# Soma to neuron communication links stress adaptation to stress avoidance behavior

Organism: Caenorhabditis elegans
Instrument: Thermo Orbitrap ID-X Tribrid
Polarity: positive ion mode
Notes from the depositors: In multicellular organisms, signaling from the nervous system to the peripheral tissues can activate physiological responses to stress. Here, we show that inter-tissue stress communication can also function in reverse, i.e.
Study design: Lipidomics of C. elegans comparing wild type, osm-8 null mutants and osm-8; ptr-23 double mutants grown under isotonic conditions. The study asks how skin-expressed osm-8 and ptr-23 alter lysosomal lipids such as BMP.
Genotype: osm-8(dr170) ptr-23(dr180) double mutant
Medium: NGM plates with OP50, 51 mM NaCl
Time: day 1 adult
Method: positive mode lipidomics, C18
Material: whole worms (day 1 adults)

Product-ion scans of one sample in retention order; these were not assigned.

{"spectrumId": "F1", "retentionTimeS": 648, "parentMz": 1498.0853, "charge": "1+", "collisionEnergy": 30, "moz": [184.073, 758.581], "ab": [100, 9]}

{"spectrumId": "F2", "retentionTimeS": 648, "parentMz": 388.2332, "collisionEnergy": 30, "moz": [88.112, 152.031, 207.917, 280.290], "ab": [100, 25, 25, 23]}

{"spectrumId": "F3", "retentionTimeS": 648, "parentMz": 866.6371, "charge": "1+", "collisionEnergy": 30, "moz": [184.073, 327.291, 611.505, 169.880], "ab": [100, 20, 17, 7]}

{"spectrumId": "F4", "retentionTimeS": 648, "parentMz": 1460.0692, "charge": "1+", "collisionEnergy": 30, "moz": [184.073, 758.573, 1022.519, 198.644], "ab": [100, 12, 7, 7]}

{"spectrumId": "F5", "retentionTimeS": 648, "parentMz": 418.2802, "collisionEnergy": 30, "moz": [371.847, 88.112, 224.214, 364.437, 290.877, 77.994, 201.138], "ab": [100, 95, 91, 90, 86, 86, 79]}

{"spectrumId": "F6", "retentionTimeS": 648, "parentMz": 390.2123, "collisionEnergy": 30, "moz": [149.023, 182.725, 167.034, 111.981], "ab": [100, 13, 13, 13]}

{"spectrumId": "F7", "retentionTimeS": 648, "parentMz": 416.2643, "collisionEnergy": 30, "moz": [88.112, 109.959, 332.081, 94.100, 182.178, 152.082, 70.018], "ab": [100, 64, 57, 56, 52, 52, 49]}

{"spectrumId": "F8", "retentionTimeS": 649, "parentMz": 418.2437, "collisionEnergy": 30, "moz": [88.112, 100.967, 272.217, 61.944, 65.907, 397.266], "ab": [100, 85, 81, 76, 75, 62]}

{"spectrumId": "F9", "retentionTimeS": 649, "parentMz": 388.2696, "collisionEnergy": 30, "moz": [88.112, 132.009, 200.067, 162.997], "ab": [100, 26, 26, 25]}

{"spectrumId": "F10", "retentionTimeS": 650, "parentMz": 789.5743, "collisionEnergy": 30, "moz": [184.074, 603.539, 480.783, 85.063], "ab": [100, 66, 21, 16]}

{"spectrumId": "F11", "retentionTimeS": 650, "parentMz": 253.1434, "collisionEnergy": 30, "moz": [59.222, 242.697, 73.415, 115.922, 58.577, 144.765], "ab": [100, 100, 99, 99, 97, 93]}

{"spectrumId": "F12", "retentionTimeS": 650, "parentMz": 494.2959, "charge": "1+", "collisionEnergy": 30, "moz": [476.496, 54.916, 77.479], "ab": [100, 93, 84]}

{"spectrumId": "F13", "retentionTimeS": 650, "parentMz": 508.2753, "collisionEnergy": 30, "moz": [82.422, 61.234, 294.150, 198.707, 100.454], "ab": [100, 98, 92, 92, 91]}

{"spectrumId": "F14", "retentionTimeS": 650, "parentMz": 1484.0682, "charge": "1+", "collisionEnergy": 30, "moz": [184.073, 164.547, 455.251, 886.139], "ab": [100, 8, 8, 8]}

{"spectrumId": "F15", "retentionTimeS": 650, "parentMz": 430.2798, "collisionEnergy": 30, "moz": [88.112, 57.007, 144.165, 388.940], "ab": [100, 53, 48, 48]}

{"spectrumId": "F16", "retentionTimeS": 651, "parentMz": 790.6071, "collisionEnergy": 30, "moz": [184.073, 341.177, 339.714, 554.148, 582.000, 133.085, 104.874, 424.931], "ab": [100, 21, 16, 14, 12, 11, 11, 11]}

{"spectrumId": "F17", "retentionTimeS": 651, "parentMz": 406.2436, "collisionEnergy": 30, "moz": [88.112, 117.813, 90.121, 51.084], "ab": [100, 56, 55, 52]}

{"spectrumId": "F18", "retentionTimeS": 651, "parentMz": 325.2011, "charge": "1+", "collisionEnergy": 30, "moz": [129.059, 123.080, 89.493, 77.570, 196.693, 154.638], "ab": [100, 94, 91, 91, 84, 82]}

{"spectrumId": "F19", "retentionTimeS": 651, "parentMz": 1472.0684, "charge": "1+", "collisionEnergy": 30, "moz": [184.073, 298.703, 154.723], "ab": [100, 14, 14]}

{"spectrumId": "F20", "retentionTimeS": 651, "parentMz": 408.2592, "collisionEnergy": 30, "moz": [175.119, 57.173, 92.431, 96.266, 109.437, 131.612, 281.929, 80.283, 84.945], "ab": [100, 87, 81, 78, 77, 75, 75, 74, 74]}

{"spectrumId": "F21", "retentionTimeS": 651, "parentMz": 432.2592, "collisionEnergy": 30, "moz": [88.112, 86.968, 104.000, 327.046, 122.861], "ab": [100, 50, 48, 43, 43]}

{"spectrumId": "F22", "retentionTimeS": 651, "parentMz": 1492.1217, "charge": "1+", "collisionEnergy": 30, "moz": [184.073, 599.509, 612.508, 600.509, 611.502, 327.290, 185.077, 905.779, 554.557, 159.810], "ab": [100, 43, 34, 26, 25, 20, 14, 10, 9, 9]}

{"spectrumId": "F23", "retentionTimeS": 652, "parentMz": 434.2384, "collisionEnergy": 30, "moz": [88.112, 316.373, 304.060, 179.061, 125.126], "ab": [100, 97, 90, 84, 81]}

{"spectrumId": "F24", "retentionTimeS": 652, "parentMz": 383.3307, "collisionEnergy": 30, "moz": [383.331, 253.695, 140.107, 197.665, 140.327, 66.876], "ab": [100, 55, 48, 48, 47, 42]}

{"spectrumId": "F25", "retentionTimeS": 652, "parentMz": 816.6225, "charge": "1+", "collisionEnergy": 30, "moz": [184.073, 758.573], "ab": [100, 7]}

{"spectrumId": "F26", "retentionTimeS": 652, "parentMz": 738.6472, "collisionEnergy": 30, "moz": [184.073], "ab": [100]}

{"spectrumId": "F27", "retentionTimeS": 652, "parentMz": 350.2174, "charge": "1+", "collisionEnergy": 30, "moz": [92.071, 210.104, 195.591, 93.598, 79.759, 77.474], "ab": [100, 85, 81, 77, 77, 76]}

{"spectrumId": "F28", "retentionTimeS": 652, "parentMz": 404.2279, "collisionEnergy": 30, "moz": [88.112, 136.016, 236.800, 142.863, 120.134], "ab": [100, 74, 67, 63, 58]}

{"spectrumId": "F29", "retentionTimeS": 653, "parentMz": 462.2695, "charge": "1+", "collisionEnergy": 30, "moz": [97.988, 99.044, 277.320, 114.840, 81.959, 141.832], "ab": [100, 96, 94, 93, 91, 89]}

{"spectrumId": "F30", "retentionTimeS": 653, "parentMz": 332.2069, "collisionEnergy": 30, "moz": [215.023, 62.932, 79.848, 76.487, 73.064], "ab": [100, 99, 96, 96, 85]}

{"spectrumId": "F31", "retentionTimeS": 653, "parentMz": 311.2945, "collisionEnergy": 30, "moz": [141.884, 82.972, 195.152, 109.640], "ab": [100, 90, 85, 81]}

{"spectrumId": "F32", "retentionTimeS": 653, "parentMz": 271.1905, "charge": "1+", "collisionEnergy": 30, "moz": [79.829, 53.905, 100.741, 55.404, 199.475], "ab": [100, 82, 79, 78, 72]}

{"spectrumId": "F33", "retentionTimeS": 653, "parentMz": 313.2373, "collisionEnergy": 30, "moz": [141.755, 240.491, 228.305, 90.482, 299.751, 239.320, 83.436, 125.234, 217.473], "ab": [100, 100, 96, 96, 93, 92, 91, 88, 85]}

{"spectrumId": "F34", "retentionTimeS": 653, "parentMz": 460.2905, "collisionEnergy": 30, "moz": [159.066, 119.086, 75.916, 214.109, 59.060, 93.079], "ab": [100, 53, 52, 51, 50, 45]}

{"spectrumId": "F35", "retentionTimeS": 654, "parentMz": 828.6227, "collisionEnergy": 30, "moz": [184.073, 344.669, 99.044, 111.904], "ab": [100, 5, 4, 4]}

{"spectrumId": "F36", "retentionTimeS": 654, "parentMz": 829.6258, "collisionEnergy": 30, "moz": [184.073, 647.500, 146.982, 771.496, 625.521, 339.293, 140.082, 199.167], "ab": [100, 65, 47, 27, 8, 6, 6, 6]}

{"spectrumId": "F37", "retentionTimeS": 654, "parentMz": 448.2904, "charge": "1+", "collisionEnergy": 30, "moz": [88.112, 143.898, 416.091, 359.817], "ab": [100, 60, 57, 57]}

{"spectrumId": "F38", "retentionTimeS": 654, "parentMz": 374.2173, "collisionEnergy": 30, "moz": [88.112, 99.504, 59.222, 59.186, 128.431, 145.136, 164.734, 171.268, 155.712, 89.380], "ab": [100, 71, 65, 65, 64, 63, 61, 61, 60, 59]}

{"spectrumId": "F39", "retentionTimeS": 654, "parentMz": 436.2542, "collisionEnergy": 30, "moz": [149.024, 167.034, 408.556, 426.079, 180.577], "ab": [100, 33, 28, 28, 26]}

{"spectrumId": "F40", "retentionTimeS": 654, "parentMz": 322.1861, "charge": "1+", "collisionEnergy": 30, "moz": [208.511, 62.456], "ab": [100, 84]}

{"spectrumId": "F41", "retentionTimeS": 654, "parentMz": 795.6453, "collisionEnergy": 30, "moz": [184.073, 86.096], "ab": [100, 4]}

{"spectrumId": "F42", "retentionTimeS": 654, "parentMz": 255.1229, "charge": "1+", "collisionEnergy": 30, "moz": [198.394, 52.452, 72.325], "ab": [100, 98, 89]}

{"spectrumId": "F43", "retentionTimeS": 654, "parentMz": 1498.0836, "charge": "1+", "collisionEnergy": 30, "moz": [184.073, 320.072], "ab": [100, 10]}

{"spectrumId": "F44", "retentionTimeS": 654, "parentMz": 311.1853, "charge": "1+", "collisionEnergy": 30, "moz": [114.072, 78.168, 97.065, 112.273, 57.050], "ab": [100, 96, 88, 87, 79]}

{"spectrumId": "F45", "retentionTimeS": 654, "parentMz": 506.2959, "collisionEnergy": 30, "moz": [88.112, 88.532, 295.497, 121.756, 215.801, 112.669, 150.871, 88.331, 59.385], "ab": [100, 78, 74, 72, 67, 65, 65, 64, 59]}

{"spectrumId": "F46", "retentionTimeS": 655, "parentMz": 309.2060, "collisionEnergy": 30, "moz": [77.262, 122.396, 89.318, 177.556, 297.348, 220.189, 87.761, 233.383], "ab": [100, 98, 94, 91, 91, 90, 89, 88]}

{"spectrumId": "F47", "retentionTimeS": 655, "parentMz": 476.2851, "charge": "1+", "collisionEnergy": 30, "moz": [100.653, 198.518, 67.683], "ab": [100, 95, 89]}

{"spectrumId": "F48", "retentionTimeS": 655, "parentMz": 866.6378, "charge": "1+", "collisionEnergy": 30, "moz": [184.073, 808.587], "ab": [100, 6]}

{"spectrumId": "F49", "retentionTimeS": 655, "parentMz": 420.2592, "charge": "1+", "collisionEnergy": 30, "moz": [92.948, 51.944, 413.116, 90.019, 146.030, 163.897, 360.144, 297.106, 359.119, 396.799], "ab": [100, 94, 89, 87, 86, 86, 84, 84, 83, 83]}

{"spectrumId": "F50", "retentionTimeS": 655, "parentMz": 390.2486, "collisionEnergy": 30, "moz": [149.023, 88.112, 113.060, 69.982], "ab": [100, 22, 14, 11]}

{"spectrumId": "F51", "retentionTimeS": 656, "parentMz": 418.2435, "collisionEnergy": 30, "moz": [88.112, 139.074, 283.838, 363.417, 83.978], "ab": [100, 97, 96, 93, 92]}

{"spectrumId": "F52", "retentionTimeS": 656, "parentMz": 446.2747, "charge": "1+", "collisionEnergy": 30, "moz": [88.112, 88.338, 65.010, 162.285, 149.688, 372.501, 404.464], "ab": [100, 55, 51, 51, 48, 47, 47]}

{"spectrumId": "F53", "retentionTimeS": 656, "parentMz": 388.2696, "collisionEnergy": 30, "moz": [88.112, 72.717, 60.788, 54.782, 148.282], "ab": [100, 48, 40, 39, 37]}

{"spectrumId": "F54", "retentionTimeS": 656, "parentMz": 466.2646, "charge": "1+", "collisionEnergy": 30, "moz": [457.605, 323.302, 64.710, 209.977], "ab": [100, 99, 98, 90]}

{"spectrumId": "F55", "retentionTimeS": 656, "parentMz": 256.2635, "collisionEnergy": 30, "moz": [256.263, 198.282, 138.556, 103.577, 119.859, 68.103, 130.235], "ab": [100, 14, 13, 13, 13, 12, 12]}

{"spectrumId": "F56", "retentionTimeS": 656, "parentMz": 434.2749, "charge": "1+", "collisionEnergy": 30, "moz": [401.109, 385.296, 169.126, 191.075], "ab": [100, 93, 92, 73]}

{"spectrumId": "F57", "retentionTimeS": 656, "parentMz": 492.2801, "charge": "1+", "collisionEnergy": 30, "moz": [133.072, 88.112, 107.961, 102.127, 125.864], "ab": [100, 97, 95, 90, 81]}

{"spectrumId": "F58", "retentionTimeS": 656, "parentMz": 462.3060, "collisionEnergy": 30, "moz": [185.473, 62.038, 55.968, 180.792, 147.684], "ab": [100, 99, 86, 84, 78]}

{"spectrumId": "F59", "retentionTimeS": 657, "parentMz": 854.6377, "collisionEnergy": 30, "moz": [184.073, 681.765, 272.739, 104.099], "ab": [100, 5, 5, 5]}

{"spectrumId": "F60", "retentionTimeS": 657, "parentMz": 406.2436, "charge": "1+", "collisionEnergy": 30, "moz": [157.051, 289.110, 98.080, 126.997, 210.831], "ab": [100, 92, 86, 84, 81]}

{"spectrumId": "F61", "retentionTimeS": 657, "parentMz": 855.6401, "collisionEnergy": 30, "moz": [184.073, 673.515, 146.982, 797.513, 651.535, 706.761, 185.077, 125.130, 288.174], "ab": [100, 59, 44, 21, 15, 14, 12, 12, 9]}

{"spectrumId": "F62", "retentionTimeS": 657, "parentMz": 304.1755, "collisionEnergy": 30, "moz": [63.229, 80.866, 59.547, 58.814, 165.647, 203.078, 57.997, 116.948], "ab": [100, 94, 91, 90, 86, 86, 82, 82]}

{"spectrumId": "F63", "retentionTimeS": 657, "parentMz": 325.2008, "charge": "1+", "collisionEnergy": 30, "moz": [121.101, 97.147, 95.042, 65.897, 73.815], "ab": [100, 95, 94, 92, 88]}

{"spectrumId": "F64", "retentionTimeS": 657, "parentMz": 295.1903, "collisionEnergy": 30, "moz": [135.833, 86.927, 56.482], "ab": [100, 98, 87]}

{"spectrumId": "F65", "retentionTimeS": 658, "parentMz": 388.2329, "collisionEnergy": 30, "moz": [88.112, 160.336, 77.948, 80.471, 169.090, 59.817, 120.367], "ab": [100, 47, 47, 44, 41, 40, 38]}

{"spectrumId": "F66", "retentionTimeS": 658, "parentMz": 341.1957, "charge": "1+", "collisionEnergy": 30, "moz": [203.706, 59.135, 50.990, 63.169], "ab": [100, 82, 80, 79]}

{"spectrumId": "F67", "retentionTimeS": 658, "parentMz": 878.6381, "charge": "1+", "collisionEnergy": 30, "moz": [184.073, 820.587], "ab": [100, 6]}

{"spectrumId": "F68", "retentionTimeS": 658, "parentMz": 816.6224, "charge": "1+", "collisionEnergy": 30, "moz": [184.073, 758.562, 633.487, 86.097, 97.019, 421.461], "ab": [100, 5, 4, 4, 4, 3]}

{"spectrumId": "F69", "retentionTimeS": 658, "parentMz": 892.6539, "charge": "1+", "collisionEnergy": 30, "moz": [184.074, 824.687, 280.950, 372.179, 647.221], "ab": [100, 14, 13, 13, 12]}

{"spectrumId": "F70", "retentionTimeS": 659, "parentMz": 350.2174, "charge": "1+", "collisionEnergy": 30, "moz": [147.763, 185.162, 80.011, 57.185, 193.121, 117.524], "ab": [100, 98, 96, 95, 94, 91]}

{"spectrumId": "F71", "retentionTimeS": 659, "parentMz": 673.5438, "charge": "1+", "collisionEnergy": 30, "moz": [88.112], "ab": [100]}

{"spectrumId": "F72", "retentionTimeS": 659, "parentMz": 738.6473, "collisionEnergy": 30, "moz": [184.073, 473.225, 357.960, 98.030, 118.041], "ab": [100, 3, 3, 3, 3]}

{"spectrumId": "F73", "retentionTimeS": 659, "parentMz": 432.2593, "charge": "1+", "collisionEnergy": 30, "moz": [88.112, 137.343, 116.379, 147.065, 87.650, 131.401, 97.528, 158.486], "ab": [100, 36, 34, 33, 32, 31, 31, 30]}

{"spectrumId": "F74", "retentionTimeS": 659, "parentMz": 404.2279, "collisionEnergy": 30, "moz": [183.544, 148.999, 54.086, 61.446, 84.405, 133.374, 116.050, 109.166], "ab": [100, 94, 88, 86, 82, 80, 76, 76]}

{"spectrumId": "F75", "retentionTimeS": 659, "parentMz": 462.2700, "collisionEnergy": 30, "moz": [88.111, 272.045, 79.085, 59.939], "ab": [100, 63, 55, 48]}

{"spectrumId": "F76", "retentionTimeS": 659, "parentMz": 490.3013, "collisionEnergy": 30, "moz": [59.404, 88.112, 125.536, 92.951, 197.134, 85.259, 83.535], "ab": [100, 85, 82, 81, 77, 72, 64]}

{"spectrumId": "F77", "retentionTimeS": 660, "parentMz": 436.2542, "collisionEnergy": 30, "moz": [149.024, 66.075, 152.805], "ab": [100, 41, 37]}

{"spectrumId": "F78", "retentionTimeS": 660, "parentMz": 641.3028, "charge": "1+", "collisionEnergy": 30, "moz": [162.488, 625.942, 137.228, 80.954, 79.246, 103.744], "ab": [100, 99, 90, 90, 88, 76]}

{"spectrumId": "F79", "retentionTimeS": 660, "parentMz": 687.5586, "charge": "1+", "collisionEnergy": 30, "moz": [102.127, 78.929, 77.435], "ab": [100, 5, 5]}

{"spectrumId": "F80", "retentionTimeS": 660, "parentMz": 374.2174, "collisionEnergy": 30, "moz": [114.017, 88.112, 100.894, 87.052], "ab": [100, 96, 89, 80]}

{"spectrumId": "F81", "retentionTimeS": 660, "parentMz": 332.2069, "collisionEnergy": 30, "moz": [231.209, 118.973, 78.339, 53.801, 82.480, 78.036], "ab": [100, 91, 90, 85, 82, 78]}

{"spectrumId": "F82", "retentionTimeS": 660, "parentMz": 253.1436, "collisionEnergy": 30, "moz": [146.638, 101.268, 62.119, 119.858, 106.762, 72.337, 96.318], "ab": [100, 91, 88, 84, 83, 83, 77]}

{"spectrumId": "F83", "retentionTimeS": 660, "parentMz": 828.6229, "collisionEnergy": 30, "moz": [184.074, 115.218, 116.493], "ab": [100, 13, 12]}

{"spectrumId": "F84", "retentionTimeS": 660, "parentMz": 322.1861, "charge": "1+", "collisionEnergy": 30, "moz": [70.068, 220.697, 69.860, 63.321, 218.608, 100.392], "ab": [100, 95, 91, 89, 88, 86]}

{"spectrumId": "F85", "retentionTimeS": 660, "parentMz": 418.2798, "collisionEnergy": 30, "moz": [57.052, 96.615, 169.601, 88.143, 208.173, 86.409, 53.443], "ab": [100, 90, 87, 87, 85, 83, 76]}

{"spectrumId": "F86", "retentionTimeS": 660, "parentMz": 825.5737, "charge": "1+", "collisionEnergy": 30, "moz": [184.073, 185.076, 186.079, 146.983, 659.501, 647.497, 102.055, 783.497, 187.081, 771.499], "ab": [100, 17, 11, 9, 9, 7, 5, 5, 5, 5]}

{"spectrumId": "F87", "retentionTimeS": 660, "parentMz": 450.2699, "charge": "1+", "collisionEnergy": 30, "moz": [71.830, 76.280, 50.355], "ab": [100, 87, 83]}

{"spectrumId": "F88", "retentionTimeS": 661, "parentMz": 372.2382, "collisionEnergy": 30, "moz": [88.112, 52.676, 106.567, 63.338, 76.003], "ab": [100, 75, 70, 60, 57]}

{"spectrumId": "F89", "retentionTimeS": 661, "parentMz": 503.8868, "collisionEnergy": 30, "moz": [88.112, 340.320, 284.185, 200.996, 65.067, 94.030, 80.099], "ab": [100, 99, 89, 86, 71, 70, 64]}

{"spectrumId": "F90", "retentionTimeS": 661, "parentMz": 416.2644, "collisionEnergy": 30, "moz": [382.710, 107.958, 336.328, 270.793, 52.988], "ab": [100, 93, 89, 83, 79]}

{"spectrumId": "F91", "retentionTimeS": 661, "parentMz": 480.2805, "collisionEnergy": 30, "moz": [209.612, 87.592, 316.642, 56.536, 211.519], "ab": [100, 80, 74, 70, 67]}

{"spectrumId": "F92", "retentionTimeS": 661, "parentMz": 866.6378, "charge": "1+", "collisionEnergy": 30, "moz": [184.073, 808.582], "ab": [100, 6]}

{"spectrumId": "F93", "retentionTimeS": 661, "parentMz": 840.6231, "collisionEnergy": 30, "moz": [184.073, 364.210, 800.464, 525.310], "ab": [100, 16, 16, 15]}

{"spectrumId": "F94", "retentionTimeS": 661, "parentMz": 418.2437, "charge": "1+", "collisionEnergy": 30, "moz": [381.765, 183.926, 50.611, 108.790, 160.313, 63.233], "ab": [100, 94, 94, 91, 91, 85]}

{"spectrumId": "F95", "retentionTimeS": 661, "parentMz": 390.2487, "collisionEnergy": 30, "moz": [149.023, 93.411, 79.331, 52.293, 72.258, 236.113, 296.515, 108.277, 106.327], "ab": [100, 20, 20, 18, 18, 17, 16, 16, 16]}

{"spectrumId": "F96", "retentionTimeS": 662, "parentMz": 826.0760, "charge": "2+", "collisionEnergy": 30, "moz": [184.073, 185.077, 647.503, 659.505, 186.078, 830.567, 783.489, 524.318, 771.491, 526.327], "ab": [100, 13, 10, 9, 8, 6, 6, 5, 5, 5]}

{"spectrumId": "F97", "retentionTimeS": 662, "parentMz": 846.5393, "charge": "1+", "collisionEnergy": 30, "moz": [184.074, 162.956, 787.466, 413.408, 309.775, 475.955], "ab": [100, 66, 50, 28, 24, 22]}

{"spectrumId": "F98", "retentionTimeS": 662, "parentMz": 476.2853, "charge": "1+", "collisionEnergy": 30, "moz": [197.411, 146.997, 113.775, 67.212, 260.478, 61.885], "ab": [100, 91, 85, 80, 78, 75]}

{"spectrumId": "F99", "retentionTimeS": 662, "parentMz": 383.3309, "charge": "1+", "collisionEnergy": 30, "moz": [383.328, 143.922], "ab": [100, 24]}

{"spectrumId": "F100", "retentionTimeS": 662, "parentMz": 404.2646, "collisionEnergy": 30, "moz": [149.878, 120.065, 62.334, 193.678, 65.080], "ab": [100, 87, 85, 84, 82]}

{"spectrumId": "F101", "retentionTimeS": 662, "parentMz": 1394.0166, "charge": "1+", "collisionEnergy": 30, "moz": [184.074, 656.379, 535.945, 164.394], "ab": [100, 42, 39, 37]}

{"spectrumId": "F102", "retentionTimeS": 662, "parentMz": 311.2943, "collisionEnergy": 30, "moz": [67.406, 70.074, 207.433, 217.639, 200.136, 65.299], "ab": [100, 99, 99, 99, 95, 90]}

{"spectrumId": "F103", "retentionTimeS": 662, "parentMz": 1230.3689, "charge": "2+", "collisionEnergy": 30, "moz": [184.073, 659.508, 524.311, 647.503, 648.506, 831.583, 808.589, 626.328, 453.973], "ab": [100, 20, 18, 16, 15, 12, 11, 9, 9]}

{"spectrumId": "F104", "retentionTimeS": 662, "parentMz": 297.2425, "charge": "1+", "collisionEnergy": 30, "moz": [111.803], "ab": [100]}

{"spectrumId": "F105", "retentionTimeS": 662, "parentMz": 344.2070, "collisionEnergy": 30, "moz": [144.373, 220.822, 171.631, 56.169], "ab": [100, 96, 88, 81]}

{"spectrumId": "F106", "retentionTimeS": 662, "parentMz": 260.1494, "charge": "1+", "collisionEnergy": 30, "moz": [140.109, 195.074, 208.240, 201.098, 209.787], "ab": [100, 99, 82, 73, 70]}

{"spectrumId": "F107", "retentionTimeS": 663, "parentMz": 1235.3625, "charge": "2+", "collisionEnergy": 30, "moz": [184.073, 842.565, 659.501, 783.496, 830.570, 647.506, 524.325, 820.582, 660.494, 808.588], "ab": [100, 24, 22, 17, 17, 17, 15, 13, 12, 8]}

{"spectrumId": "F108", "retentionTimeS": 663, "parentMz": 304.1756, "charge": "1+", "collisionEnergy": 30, "moz": [142.533, 77.294, 58.975, 109.033, 152.063, 74.766], "ab": [100, 84, 81, 80, 78, 76]}

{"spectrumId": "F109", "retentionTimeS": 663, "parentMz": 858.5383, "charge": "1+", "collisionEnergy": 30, "moz": [162.956, 799.466, 858.537, 511.567, 446.001, 240.005, 380.443], "ab": [100, 92, 30, 24, 22, 20, 18]}

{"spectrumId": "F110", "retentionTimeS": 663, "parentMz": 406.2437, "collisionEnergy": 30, "moz": [109.286, 51.538, 207.006, 354.890, 53.409, 176.218, 56.594], "ab": [100, 92, 92, 91, 87, 87, 85]}

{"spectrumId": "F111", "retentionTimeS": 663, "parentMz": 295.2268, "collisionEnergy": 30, "moz": [245.430, 130.746, 52.909, 77.102, 71.340, 60.145, 82.685, 65.809, 82.734], "ab": [100, 96, 94, 88, 87, 85, 83, 82, 80]}

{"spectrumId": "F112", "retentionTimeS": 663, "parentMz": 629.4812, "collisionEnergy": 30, "moz": [235.829, 571.108, 614.191, 123.831], "ab": [100, 92, 90, 75]}

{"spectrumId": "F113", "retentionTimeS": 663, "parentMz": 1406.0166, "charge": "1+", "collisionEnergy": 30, "moz": [184.073, 201.887, 243.303, 259.748], "ab": [100, 32, 30, 26]}

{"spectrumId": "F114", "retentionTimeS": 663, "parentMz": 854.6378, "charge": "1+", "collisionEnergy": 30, "moz": [184.074, 672.521, 311.031, 212.824], "ab": [100, 17, 15, 13]}

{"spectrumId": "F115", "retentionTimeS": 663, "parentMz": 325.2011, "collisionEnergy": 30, "moz": [176.916, 122.581, 142.576, 176.485, 164.273, 73.028, 55.594], "ab": [100, 98, 97, 92, 91, 87, 84]}

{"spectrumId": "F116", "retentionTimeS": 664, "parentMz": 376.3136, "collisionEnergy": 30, "moz": [137.297, 141.727, 175.150, 234.288], "ab": [100, 87, 84, 82]}

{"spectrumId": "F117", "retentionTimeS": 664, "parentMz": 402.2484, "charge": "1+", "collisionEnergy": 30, "moz": [335.827, 211.571, 66.334], "ab": [100, 85, 77]}

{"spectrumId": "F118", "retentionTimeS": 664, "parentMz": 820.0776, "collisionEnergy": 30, "moz": [184.073, 86.096], "ab": [100, 3]}
